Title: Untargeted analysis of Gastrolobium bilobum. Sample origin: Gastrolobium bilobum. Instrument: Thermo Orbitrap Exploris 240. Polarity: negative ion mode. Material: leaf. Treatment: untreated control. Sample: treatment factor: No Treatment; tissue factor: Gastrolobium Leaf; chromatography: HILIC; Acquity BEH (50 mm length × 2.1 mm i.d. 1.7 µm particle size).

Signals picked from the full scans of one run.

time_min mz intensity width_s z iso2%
0.60 182.994 7.3e4 2 - -
0.60 136.863 7.3e4 10 - -
0.60 171.831 7.1e4 4 - -
0.60 208.986 5.9e4 2 - -
0.60 185.082 2.0e5 4 - -
0.60 173.963 1.8e5 1 - -
0.60 188.933 1.1e5 5 - -
0.60 337.114 4.8e4 3 - -
0.61 164.836 8.1e4 7 - -
0.61 157.968 7.5e4 1 - -
0.61 188.950 5.9e4 2 - -
0.61 336.859 4.9e4 5 - -
0.61 227.053 2.3e5 1 - -
0.61 227.061 2.1e5 1 - -
0.61 180.900 1.3e5 21 - -
0.61 167.837 1.0e5 9 - -
0.61 163.040 7.6e4 3 - -
0.61 368.120 5.3e4 4 - -
0.61 203.937 4.6e4 7 - -
0.61 162.839 2.1e5 9 - -
0.61 80.975 9.4e4 28 - -
0.61 118.993 2.3e5 22 - -
0.61 249.942 6.4e4 11 - -
0.61 335.891 5.6e4 6 - -
0.61 201.077 5.5e4 2 - -
0.62 129.976 1.5e5 17 - -
0.62 258.916 1.6e5 26 - -
0.62 375.166 1.5e5 2 - -
0.62 404.120 1.0e5 2 - -
0.62 387.130 9.0e4 2 - -
0.62 171.947 8.9e4 15 - -
0.62 339.838 7.4e4 16 - -
0.62 392.156 7.4e4 3 - -
0.62 386.841 5.9e4 6 - -
0.62 194.924 5.0e4 6 - -
0.62 438.162 5.0e4 3 - -
0.62 233.936 1.2e5 16 - -
0.62 192.929 9.1e4 24 - -
0.62 440.131 7.7e4 3 - -
0.62 326.903 7.1e4 8 - -
